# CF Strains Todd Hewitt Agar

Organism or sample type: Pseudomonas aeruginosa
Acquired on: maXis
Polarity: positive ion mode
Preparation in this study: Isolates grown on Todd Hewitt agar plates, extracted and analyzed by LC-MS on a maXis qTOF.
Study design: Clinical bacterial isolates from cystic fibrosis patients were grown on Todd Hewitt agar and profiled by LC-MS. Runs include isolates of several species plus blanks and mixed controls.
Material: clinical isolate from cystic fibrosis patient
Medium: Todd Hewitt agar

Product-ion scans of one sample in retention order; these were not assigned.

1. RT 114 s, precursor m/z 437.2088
moz = [84.044, 110.090, 132.103, 136.076, 142.061, 155.084, 183.105, 184.987, 185.090, 200.033, 203.102, 204.071, 206.984, 207.119, 227.103, 230.119, 244.128, 247.163, 255.880, 261.144, 270.024, 274.126, 274.940, 285.905, 294.134, 305.681, 323.921, 342.039]
I = [9, 11, 8, 8, 9, 9, 10, 9, 12, 11, 24, 10, 9, 9, 16, 12, 100, 12, 10, 10, 12, 9, 9, 10, 10, 9, 9, 9]

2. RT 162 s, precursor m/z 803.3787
moz = [116.077, 173.115, 203.103, 215.102, 221.005, 251.136, 259.144, 280.123, 286.144, 313.386, 324.150, 332.140, 333.142, 344.149, 355.191, 358.204, 389.163, 450.151, 450.223, 471.681, 472.241, 521.240, 526.262, 534.287, 544.244, 567.296, 783.421, 803.381]
I = [19, 15, 15, 18, 19, 17, 17, 16, 15, 15, 15, 39, 15, 16, 31, 24, 15, 15, 21, 15, 30, 16, 15, 16, 16, 17, 17, 100]

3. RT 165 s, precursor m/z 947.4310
moz = [181.093, 242.114, 244.129, 250.112, 285.122, 345.135, 348.210, 373.177, 387.196, 395.209, 442.207, 458.225, 562.183, 562.273, 603.310, 604.300, 631.277, 671.295, 695.300, 713.306, 714.317, 725.335, 731.319, 731.661, 732.333, 732.414, 911.413, 947.437]
I = [10, 10, 11, 14, 10, 13, 10, 10, 11, 10, 10, 12, 10, 17, 21, 10, 13, 11, 10, 15, 18, 13, 70, 11, 27, 10, 10, 100]

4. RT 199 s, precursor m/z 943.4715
moz = [189.090, 284.125, 301.175, 369.214, 393.255, 397.207, 398.213, 403.165, 468.286, 471.238, 496.274, 497.275, 501.228, 546.294, 560.281, 610.319, 611.315, 625.314, 709.388, 710.395, 730.361, 731.367, 732.372, 780.390, 838.433, 839.430, 840.412, 943.472]
I = [8, 19, 7, 6, 6, 29, 8, 6, 7, 6, 16, 9, 11, 7, 8, 14, 8, 14, 22, 16, 100, 42, 16, 7, 17, 10, 10, 69]

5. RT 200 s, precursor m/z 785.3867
moz = [86.097, 199.107, 201.106, 204.089, 215.144, 227.120, 229.100, 252.945, 259.093, 259.157, 341.095, 343.279, 351.171, 355.163, 383.221, 417.219, 418.221, 425.210, 472.236, 555.315, 556.314, 557.319, 557.997, 597.267, 636.378, 710.357, 783.374, 785.385]
I = [12, 11, 12, 17, 12, 19, 37, 12, 15, 13, 14, 12, 15, 27, 12, 35, 25, 14, 19, 31, 18, 11, 13, 34, 11, 31, 13, 100]

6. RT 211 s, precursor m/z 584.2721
moz = [100.075, 136.076, 183.155, 189.085, 197.126, 201.123, 229.154, 230.121, 230.154, 277.153, 284.102, 284.131, 356.121, 374.125, 382.179, 384.143, 409.140, 427.164, 471.190, 472.195, 473.187, 494.315, 496.219, 502.271, 540.243, 541.253, 542.253, 584.272]
I = [7, 8, 8, 9, 7, 7, 10, 9, 7, 7, 10, 7, 6, 13, 7, 7, 8, 44, 60, 8, 10, 9, 6, 10, 31, 12, 6, 100]

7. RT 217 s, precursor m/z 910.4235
moz = [138.057, 183.977, 189.092, 212.100, 216.857, 229.158, 251.154, 286.177, 351.191, 388.139, 411.177, 415.293, 440.250, 442.247, 448.743, 488.287, 526.154, 527.243, 550.195, 554.288, 575.239, 687.366, 755.403, 756.388, 790.382, 790.479, 791.383, 910.412]
I = [18, 17, 17, 16, 16, 23, 15, 15, 17, 16, 16, 16, 100, 20, 17, 26, 16, 19, 18, 20, 17, 16, 43, 32, 95, 16, 36, 79]

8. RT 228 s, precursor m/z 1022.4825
moz = [86.097, 212.147, 230.141, 244.136, 308.101, 334.162, 342.190, 368.728, 488.147, 496.279, 511.069, 595.339, 640.838, 659.338, 660.467, 674.338, 681.331, 711.313, 769.346, 809.366, 831.309, 853.749, 906.520, 924.514, 925.502, 926.513, 1008.746, 1022.482]
I = [12, 11, 11, 11, 14, 10, 13, 14, 12, 25, 11, 14, 13, 24, 13, 12, 11, 11, 11, 11, 11, 12, 12, 25, 14, 12, 12, 100]

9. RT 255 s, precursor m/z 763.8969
moz = [86.100, 116.080, 147.071, 217.130, 227.114, 229.160, 230.111, 244.129, 245.133, 246.138, 341.176, 344.217, 350.201, 357.203, 365.232, 468.242, 479.269, 501.759, 507.253, 540.771, 559.256, 596.254, 621.666, 640.199, 656.321, 657.329, 758.341, 762.386]
I = [8, 8, 17, 7, 7, 7, 15, 100, 27, 14, 7, 7, 7, 14, 12, 7, 13, 7, 9, 7, 8, 8, 7, 8, 10, 13, 8, 7]

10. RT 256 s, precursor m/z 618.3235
moz = [86.098, 120.083, 122.947, 136.075, 185.166, 186.164, 213.087, 213.160, 229.155, 230.114, 231.116, 233.130, 245.124, 261.125, 263.137, 341.181, 342.239, 365.222, 376.216, 388.183, 430.713, 431.213, 431.730, 512.250, 513.255, 527.014, 562.296, 616.305]
I = [12, 21, 13, 46, 48, 14, 16, 41, 37, 100, 27, 14, 15, 14, 14, 12, 12, 14, 17, 15, 33, 12, 21, 17, 21, 12, 12, 12]

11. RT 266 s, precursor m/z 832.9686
moz = [101.072, 227.123, 230.110, 245.112, 246.114, 270.103, 391.335, 393.169, 396.270, 399.216, 442.253, 504.189, 512.206, 584.316, 638.350, 640.365, 642.823, 711.431, 729.207, 739.419, 742.386, 763.276, 799.404, 813.857, 820.499, 827.430, 828.431, 830.453]
I = [10, 9, 17, 100, 14, 10, 10, 9, 9, 10, 10, 11, 9, 12, 10, 16, 11, 11, 13, 19, 9, 10, 10, 10, 26, 32, 38, 11]

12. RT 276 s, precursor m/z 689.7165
moz = [115.038, 120.080, 164.981, 173.127, 201.122, 226.117, 229.153, 234.093, 257.129, 263.142, 310.216, 340.163, 357.237, 360.191, 361.198, 383.228, 388.712, 391.222, 396.681, 437.209, 453.247, 474.768, 480.939, 512.228, 594.336, 626.382, 637.350, 653.364]
I = [14, 16, 13, 25, 18, 18, 22, 14, 15, 23, 13, 21, 13, 100, 38, 19, 21, 14, 13, 14, 18, 15, 14, 12, 13, 15, 13, 31]

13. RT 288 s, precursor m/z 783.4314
moz = [195.106, 200.135, 201.122, 229.134, 230.167, 296.194, 325.188, 344.180, 345.181, 365.155, 391.216, 409.242, 411.231, 455.259, 493.779, 503.973, 516.813, 544.294, 553.735, 583.328, 584.322, 585.314, 589.366, 613.316, 653.363, 682.391, 694.122, 711.910]
I = [11, 11, 12, 14, 27, 14, 11, 100, 19, 11, 14, 11, 12, 12, 13, 12, 12, 15, 11, 18, 20, 12, 12, 12, 11, 12, 12, 22]

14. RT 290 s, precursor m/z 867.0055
moz = [227.098, 227.134, 230.107, 298.175, 313.216, 342.178, 344.183, 345.185, 444.013, 453.261, 472.291, 473.277, 474.280, 531.298, 540.285, 565.322, 573.337, 575.325, 583.322, 584.329, 635.335, 646.385, 653.359, 654.373, 734.406, 778.397, 834.503, 835.475]
I = [21, 17, 14, 14, 16, 21, 98, 26, 15, 21, 15, 100, 43, 18, 18, 14, 19, 15, 32, 19, 14, 18, 40, 16, 14, 18, 19, 14]

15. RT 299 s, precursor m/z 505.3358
moz = [109.044, 115.047, 140.068, 167.092, 169.017, 187.993, 207.995, 223.093, 226.162, 228.993, 237.160, 246.998, 249.036, 251.912, 270.947, 285.976, 286.077, 293.219, 297.976, 340.225, 355.129, 361.999, 368.217, 377.989, 387.197, 405.000, 413.267, 505.336]
I = [16, 20, 11, 11, 12, 15, 11, 13, 12, 15, 13, 12, 15, 11, 15, 15, 16, 12, 11, 12, 15, 12, 11, 12, 11, 13, 17, 100]

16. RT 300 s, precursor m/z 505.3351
moz = [84.078, 121.099, 151.009, 156.069, 176.062, 197.134, 216.106, 227.102, 230.155, 232.987, 233.084, 242.024, 288.104, 300.855, 303.000, 316.999, 321.953, 323.191, 334.933, 336.025, 359.209, 363.210, 378.867, 379.188, 402.219, 413.273, 422.401, 505.332]
I = [9, 8, 12, 7, 8, 7, 8, 8, 8, 10, 10, 8, 8, 8, 8, 13, 9, 8, 8, 8, 9, 8, 8, 7, 9, 7, 8, 100]

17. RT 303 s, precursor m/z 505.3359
moz = [109.077, 112.060, 140.068, 202.105, 205.018, 228.067, 229.152, 250.875, 258.156, 274.149, 279.966, 289.033, 313.952, 332.224, 350.923, 352.911, 353.086, 355.695, 362.945, 374.103, 374.226, 394.301, 419.200, 443.013, 444.081, 464.126, 471.422, 505.334]
I = [18, 12, 11, 14, 12, 12, 14, 11, 15, 14, 11, 11, 12, 16, 13, 13, 13, 13, 12, 11, 12, 14, 12, 10, 10, 12, 11, 100]

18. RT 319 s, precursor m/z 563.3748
moz = [128.108, 131.002, 140.070, 215.002, 234.111, 254.210, 284.169, 290.975, 299.057, 299.167, 306.797, 316.967, 321.022, 352.877, 370.164, 393.724, 394.146, 397.148, 405.675, 410.977, 425.031, 443.105, 462.097, 473.106, 492.927, 506.104, 561.071, 563.372]
I = [16, 12, 15, 17, 14, 11, 15, 15, 12, 10, 12, 15, 12, 12, 15, 19, 13, 13, 13, 14, 15, 11, 13, 10, 16, 10, 10, 100]

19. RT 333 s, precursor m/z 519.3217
moz = [134.022, 136.104, 149.025, 160.956, 163.067, 210.999, 220.131, 222.008, 228.963, 232.963, 258.102, 260.164, 261.164, 261.192, 263.166, 266.998, 267.147, 268.986, 282.894, 289.043, 305.969, 312.025, 314.989, 330.964, 355.878, 369.870, 377.038, 424.839]
I = [10, 10, 12, 11, 10, 11, 14, 12, 11, 13, 12, 100, 25, 14, 12, 13, 10, 13, 9, 12, 11, 10, 10, 13, 14, 12, 12, 9]

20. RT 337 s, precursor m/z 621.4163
moz = [105.072, 130.089, 187.132, 191.014, 201.047, 245.037, 284.076, 296.951, 342.072, 343.014, 347.213, 362.021, 384.982, 393.969, 409.955, 417.902, 428.947, 443.210, 445.204, 447.241, 482.195, 540.997, 542.089, 602.381, 615.839, 617.858, 618.743, 621.419]
I = [8, 7, 7, 7, 7, 7, 6, 7, 7, 7, 6, 6, 6, 8, 8, 6, 6, 7, 6, 6, 9, 11, 6, 7, 6, 6, 7, 100]

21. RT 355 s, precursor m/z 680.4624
moz = [115.042, 151.014, 158.907, 175.032, 178.917, 226.973, 246.951, 266.871, 355.042, 355.158, 371.018, 371.155, 377.930, 397.033, 435.194, 451.226, 478.953, 490.177, 527.018, 541.020, 552.020, 560.059, 565.119, 643.336, 650.176, 677.427, 678.938, 680.461]
I = [23, 22, 20, 22, 24, 24, 26, 23, 18, 19, 20, 18, 23, 27, 17, 17, 24, 27, 17, 19, 19, 18, 18, 18, 17, 18, 17, 100]

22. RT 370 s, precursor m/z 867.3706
moz = [145.069, 151.004, 164.181, 199.986, 200.765, 207.030, 311.720, 316.900, 341.844, 345.038, 415.994, 416.863, 437.190, 437.832, 443.223, 450.969, 451.168, 453.167, 453.862, 454.171, 455.165, 565.545, 568.461, 582.015, 668.162, 775.046, 792.403, 831.039]
I = [3, 4, 4, 3, 4, 3, 3, 4, 3, 3, 4, 3, 7, 3, 3, 4, 3, 100, 5, 34, 21, 4, 3, 3, 4, 3, 3, 3]

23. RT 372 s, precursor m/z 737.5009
moz = [83.936, 86.095, 117.087, 118.088, 155.030, 175.137, 231.073, 272.165, 310.226, 319.930, 324.306, 331.040, 343.229, 359.013, 390.898, 437.189, 443.264, 458.081, 460.851, 468.848, 537.277, 621.351, 627.008, 641.290, 644.019, 651.835, 729.206, 737.501]
I = [9, 9, 9, 8, 10, 8, 9, 10, 10, 8, 9, 10, 10, 8, 8, 17, 8, 9, 8, 9, 10, 9, 8, 9, 9, 8, 10, 100]

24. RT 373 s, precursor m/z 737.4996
moz = [84.082, 201.128, 233.181, 242.185, 260.149, 298.215, 302.076, 323.298, 345.130, 358.210, 369.270, 390.940, 414.932, 429.889, 437.188, 447.047, 503.072, 513.339, 528.950, 550.965, 573.043, 578.868, 607.112, 644.016, 648.549, 674.935, 706.421, 737.502]
I = [13, 8, 7, 7, 6, 8, 7, 7, 6, 6, 8, 7, 9, 6, 12, 8, 6, 8, 6, 9, 10, 7, 7, 10, 8, 6, 7, 100]

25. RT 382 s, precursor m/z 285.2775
moz = [101.949, 116.050, 120.046, 128.047, 149.015, 152.948, 158.062, 159.067, 160.860, 162.052, 163.028, 167.022, 168.080, 172.074, 173.080, 175.065, 176.070, 177.039, 184.077, 186.049, 186.093, 188.065, 193.998, 200.116, 214.129, 225.057, 262.946, 271.119]
I = [10, 32, 13, 12, 13, 11, 23, 100, 10, 17, 13, 9, 11, 23, 12, 12, 17, 10, 10, 22, 18, 11, 14, 15, 16, 15, 12, 14]

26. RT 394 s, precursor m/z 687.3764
moz = [220.260, 248.854, 257.303, 274.238, 320.050, 335.148, 336.150, 353.123, 353.162, 358.162, 366.269, 372.179, 377.042, 401.223, 409.189, 410.193, 411.189, 413.266, 435.053, 451.112, 469.192, 470.058, 472.129, 537.120, 544.146, 595.948, 629.285, 685.439]
I = [10, 8, 8, 10, 8, 44, 8, 9, 28, 8, 8, 10, 9, 11, 100, 26, 9, 11, 8, 9, 10, 10, 12, 8, 12, 11, 8, 12]

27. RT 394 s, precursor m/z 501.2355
moz = [119.001, 164.920, 176.967, 187.881, 226.066, 243.896, 265.026, 301.179, 309.208, 316.663, 317.201, 318.149, 323.169, 335.107, 335.153, 336.153, 337.151, 341.171, 346.024, 353.160, 354.162, 385.063, 386.332, 409.190, 410.191, 427.108, 438.043, 486.403]
I = [8, 7, 7, 7, 8, 6, 8, 7, 6, 8, 8, 7, 8, 12, 43, 9, 7, 8, 7, 42, 22, 6, 7, 100, 16, 7, 6, 9]

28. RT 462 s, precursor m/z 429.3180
moz = [97.996, 141.027, 169.074, 176.065, 184.134, 195.019, 195.069, 201.817, 213.011, 253.030, 258.901, 269.137, 270.927, 274.821, 291.037, 308.936, 321.211, 324.332, 325.336, 327.225, 353.173, 363.286, 368.042, 387.224, 389.175, 396.796, 409.287, 429.316]
I = [8, 6, 8, 11, 11, 8, 11, 14, 13, 8, 9, 9, 12, 10, 6, 12, 8, 9, 9, 11, 13, 8, 8, 6, 7, 12, 9, 100]

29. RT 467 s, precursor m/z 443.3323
moz = [87.998, 123.115, 130.082, 131.084, 136.060, 147.119, 150.014, 157.088, 162.045, 166.941, 169.017, 194.112, 201.041, 218.982, 248.998, 268.934, 270.184, 290.979, 315.960, 317.205, 319.852, 322.106, 334.863, 368.152, 376.267, 378.027, 441.279, 443.333]
I = [7, 7, 6, 7, 8, 7, 7, 9, 6, 8, 9, 12, 8, 5, 7, 9, 6, 7, 7, 5, 6, 6, 6, 5, 8, 6, 5, 100]

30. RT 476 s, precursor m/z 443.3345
moz = [103.074, 123.086, 124.935, 127.030, 141.065, 142.077, 144.125, 168.039, 171.118, 175.048, 203.025, 206.118, 209.132, 211.059, 247.948, 296.324, 301.787, 306.094, 312.882, 337.207, 353.303, 356.013, 357.140, 369.343, 399.227, 419.179, 441.316, 443.336]
I = [12, 10, 8, 9, 10, 11, 10, 13, 9, 9, 11, 9, 9, 11, 10, 12, 7, 6, 8, 7, 7, 8, 9, 8, 11, 6, 8, 100]

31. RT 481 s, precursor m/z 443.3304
moz = [114.065, 114.091, 129.100, 132.101, 151.070, 158.086, 162.129, 176.038, 191.134, 223.975, 227.086, 246.145, 247.057, 258.184, 268.158, 284.085, 303.993, 311.249, 313.079, 316.178, 329.038, 359.287, 369.331, 383.271, 385.086, 386.187, 425.376, 443.334]
I = [14, 9, 12, 11, 8, 8, 11, 12, 9, 12, 7, 9, 10, 10, 13, 9, 12, 9, 13, 12, 8, 7, 11, 7, 8, 12, 10, 100]

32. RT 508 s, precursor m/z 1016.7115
moz = [201.205, 239.849, 283.256, 349.814, 350.331, 353.266, 357.149, 386.919, 456.113, 519.171, 519.261, 520.209, 538.324, 555.721, 633.021, 647.078, 665.400, 684.951, 685.438, 686.049, 686.444, 687.431, 688.450, 708.495, 713.233, 726.471, 977.777, 1014.682]
I = [11, 8, 11, 8, 10, 21, 11, 11, 11, 8, 10, 8, 10, 9, 8, 10, 10, 10, 100, 8, 39, 23, 10, 8, 9, 8, 9, 9]

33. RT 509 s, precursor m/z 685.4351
moz = [117.090, 176.062, 178.126, 183.078, 219.065, 223.010, 225.111, 237.145, 241.138, 247.098, 259.125, 297.208, 309.184, 353.266, 354.266, 355.274, 357.149, 415.233, 441.321, 496.266, 559.473, 571.637, 641.427, 648.222, 652.272, 673.213, 683.262, 685.434]
I = [4, 4, 5, 4, 5, 4, 3, 5, 4, 3, 5, 3, 4, 100, 14, 5, 4, 4, 5, 6, 4, 4, 4, 4, 4, 4, 4, 70]

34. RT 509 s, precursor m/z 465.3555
moz = [111.113, 133.099, 143.958, 169.048, 184.950, 188.086, 231.064, 254.176, 281.039, 309.240, 311.300, 336.259, 353.233, 368.353, 377.116, 465.355]
I = [9, 6, 8, 8, 8, 7, 7, 7, 9, 4, 10, 7, 18, 22, 5, 100]

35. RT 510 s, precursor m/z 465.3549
moz = [86.095, 96.089, 128.110, 151.114, 166.122, 183.986, 184.977, 186.931, 190.207, 207.061, 241.138, 256.075, 256.160, 305.243, 311.092, 311.292, 319.262, 327.221, 353.230, 353.262, 354.234, 355.073, 368.354, 377.788, 388.285, 451.933, 463.295, 465.354]
I = [10, 11, 10, 6, 10, 6, 9, 12, 13, 9, 7, 9, 10, 7, 12, 5, 12, 9, 7, 11, 12, 16, 15, 14, 6, 11, 8, 100]

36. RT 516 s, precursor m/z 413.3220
moz = [102.066, 147.123, 149.134, 185.066, 217.863, 228.127, 240.952, 266.073, 289.103, 297.050, 305.031, 323.156, 323.263, 327.095, 331.185, 371.160, 384.326, 410.482, 413.321]
I = [9, 4, 7, 8, 5, 4, 6, 7, 4, 6, 6, 6, 3, 7, 4, 4, 3, 8, 100]

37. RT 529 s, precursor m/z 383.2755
moz = [91.055, 96.921, 100.075, 136.127, 159.068, 160.078, 164.933, 172.020, 172.073, 173.073, 191.083, 209.883, 214.126, 218.221, 226.757, 256.170, 323.156, 324.325, 325.318, 352.097, 367.915, 376.749, 381.328, 383.279]
I = [41, 36, 39, 42, 42, 27, 34, 44, 100, 46, 24, 23, 36, 31, 40, 42, 27, 33, 26, 22, 28, 29, 28, 52]

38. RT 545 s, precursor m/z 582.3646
moz = [111.041, 133.083, 140.066, 145.038, 192.092, 192.112, 200.124, 203.129, 211.215, 243.151, 261.161, 284.126, 301.216, 307.207, 325.128, 325.208, 327.225, 327.919, 367.226, 368.354, 372.340, 416.238, 451.189, 465.845, 561.661, 579.395, 580.386, 582.370]
I = [14, 14, 16, 15, 14, 14, 14, 22, 15, 15, 13, 18, 33, 15, 15, 20, 43, 16, 18, 22, 16, 14, 13, 15, 14, 19, 18, 100]

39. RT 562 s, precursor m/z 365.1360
moz = [90.973, 95.086, 135.116, 149.018, 149.035, 167.082, 183.183, 223.144, 270.116, 275.765, 292.076, 305.170, 349.320, 357.005, 358.437, 363.161]
I = [78, 75, 43, 36, 100, 67, 78, 70, 78, 43, 42, 78, 70, 58, 84, 63]

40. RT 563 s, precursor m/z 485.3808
moz = [157.062, 163.034, 178.030, 179.066, 184.889, 189.030, 219.124, 226.079, 228.230, 229.162, 235.165, 263.141, 280.034, 310.304, 312.300, 343.147, 351.196, 360.164, 361.179, 369.160, 371.157, 373.190, 377.202, 415.315, 433.344, 476.738, 483.359, 485.378]
I = [7, 7, 5, 6, 8, 6, 7, 9, 6, 7, 8, 9, 6, 7, 7, 7, 5, 6, 6, 6, 7, 5, 8, 6, 6, 5, 7, 100]

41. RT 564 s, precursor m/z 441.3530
moz = [97.103, 99.083, 164.928, 167.036, 184.882, 187.108, 194.198, 299.151, 299.249, 302.185, 303.679, 323.182, 339.105, 347.139, 352.187, 369.328, 386.814, 399.231, 401.340, 404.076, 405.036, 439.390, 439.494, 441.352]
I = [14, 17, 8, 13, 9, 11, 12, 14, 10, 9, 8, 11, 10, 5, 10, 10, 7, 10, 8, 6, 9, 8, 8, 100]

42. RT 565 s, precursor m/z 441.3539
moz = [80.945, 109.104, 143.108, 147.116, 162.043, 167.110, 172.039, 172.989, 178.896, 187.971, 233.242, 235.128, 245.174, 254.985, 263.089, 269.293, 283.112, 301.283, 302.125, 324.132, 329.159, 330.122, 343.176, 363.169, 371.168, 401.120, 439.248, 441.355]
I = [12, 9, 12, 9, 10, 11, 10, 7, 7, 12, 10, 11, 11, 13, 14, 14, 10, 9, 11, 10, 11, 12, 12, 8, 10, 8, 10, 100]

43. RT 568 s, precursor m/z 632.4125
moz = [87.044, 182.076, 196.064, 209.083, 229.116, 242.285, 245.142, 248.130, 249.117, 261.775, 266.140, 267.128, 269.105, 279.149, 293.171, 300.783, 308.149, 325.304, 361.167, 372.156, 402.200, 404.255, 495.323, 570.372, 572.392, 573.394, 630.400, 632.414]
I = [17, 14, 15, 15, 15, 19, 18, 14, 15, 19, 14, 14, 14, 16, 32, 14, 21, 14, 15, 16, 14, 14, 17, 26, 26, 16, 31, 100]

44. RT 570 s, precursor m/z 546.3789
moz = [95.086, 100.071, 133.081, 135.002, 137.061, 149.100, 163.078, 167.067, 185.078, 194.012, 225.069, 237.073, 247.214, 265.079, 290.176, 349.161, 376.186, 377.190, 432.239, 433.227, 434.253, 434.310, 435.265, 491.349, 507.269, 543.417, 544.353, 546.378]
I = [15, 17, 14, 15, 14, 17, 16, 21, 42, 17, 15, 14, 15, 15, 19, 17, 15, 21, 16, 22, 32, 21, 20, 15, 16, 18, 22, 100]

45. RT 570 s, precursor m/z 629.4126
moz = [88.023, 111.936, 138.901, 146.093, 161.053, 175.132, 199.177, 200.126, 204.134, 206.084, 266.109, 266.140, 267.135, 299.079, 301.228, 308.152, 311.180, 322.231, 332.123, 346.217, 364.210, 371.237, 430.385, 438.278, 463.291, 569.988, 587.506, 592.431]
I = [100, 83, 70, 77, 73, 89, 68, 65, 71, 70, 68, 87, 63, 63, 72, 89, 63, 63, 82, 73, 78, 63, 73, 96, 66, 79, 73, 66]

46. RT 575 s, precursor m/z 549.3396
moz = [93.075, 109.062, 115.074, 165.057, 166.055, 183.065, 184.901, 204.037, 243.099, 244.107, 255.051, 286.988, 297.143, 360.171, 376.183, 377.193, 432.102, 437.870, 439.218, 462.184, 489.323, 490.312, 493.325, 505.100, 513.345, 547.337, 547.372, 549.341]
I = [40, 36, 30, 35, 33, 30, 26, 26, 27, 28, 26, 28, 28, 29, 37, 65, 26, 35, 29, 34, 41, 33, 27, 27, 28, 40, 39, 100]

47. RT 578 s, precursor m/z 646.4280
moz = [167.848, 184.901, 207.138, 218.144, 223.097, 234.149, 241.108, 262.143, 263.149, 265.110, 280.153, 281.159, 303.169, 304.143, 382.209, 390.198, 422.174, 474.281, 475.277, 507.210, 534.300, 535.296, 586.411, 586.465, 587.405, 590.429, 644.424, 646.428]
I = [4, 4, 6, 4, 7, 9, 11, 7, 5, 4, 10, 10, 4, 4, 4, 4, 4, 13, 5, 4, 14, 7, 15, 4, 4, 5, 6, 100]

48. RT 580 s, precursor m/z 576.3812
moz = [89.057, 115.074, 144.078, 166.097, 184.885, 188.105, 193.080, 203.124, 210.110, 276.085, 314.738, 378.209, 387.712, 390.831, 418.243, 425.323, 431.354, 445.300, 449.261, 466.239, 514.408, 537.301, 537.324, 538.304, 573.365, 573.437, 574.402, 576.381]
I = [32, 25, 52, 37, 27, 30, 26, 30, 30, 26, 32, 29, 28, 25, 31, 25, 26, 33, 31, 25, 24, 39, 35, 42, 27, 25, 24, 100]

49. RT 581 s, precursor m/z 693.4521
moz = [87.044, 169.040, 211.089, 221.235, 239.237, 282.276, 286.813, 329.243, 407.222, 435.231, 437.214, 438.301, 480.354, 505.349, 506.367, 549.491, 551.500, 552.511, 553.507, 583.795, 607.389, 611.888, 632.424, 690.457, 691.438, 691.462, 691.514, 693.453]
I = [4, 4, 12, 4, 18, 5, 4, 5, 4, 5, 11, 4, 4, 10, 4, 4, 27, 11, 4, 4, 5, 4, 4, 4, 10, 9, 7, 100]

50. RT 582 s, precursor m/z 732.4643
moz = [131.034, 132.098, 184.071, 185.984, 215.169, 242.182, 304.146, 306.171, 313.297, 323.158, 324.174, 353.314, 366.184, 477.332, 503.314, 554.859, 577.760, 589.514, 591.526, 592.527, 612.413, 642.434, 672.450, 678.437, 687.440, 729.542, 730.458, 732.464]
I = [10, 11, 22, 11, 10, 11, 14, 24, 11, 15, 11, 11, 16, 21, 12, 11, 14, 15, 32, 22, 17, 10, 25, 11, 37, 11, 35, 100]

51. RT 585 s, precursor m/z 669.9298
moz = [87.045, 115.076, 115.110, 117.095, 131.161, 132.101, 145.091, 159.136, 175.134, 189.115, 200.122, 203.124, 215.163, 218.118, 227.131, 253.197, 254.140, 258.149, 280.196, 287.187, 327.192, 345.725, 499.197, 501.046, 666.465, 667.440, 667.517, 669.930]
I = [43, 27, 25, 32, 25, 43, 25, 24, 27, 25, 50, 45, 26, 32, 63, 27, 70, 27, 24, 30, 27, 27, 31, 30, 26, 33, 28, 100]
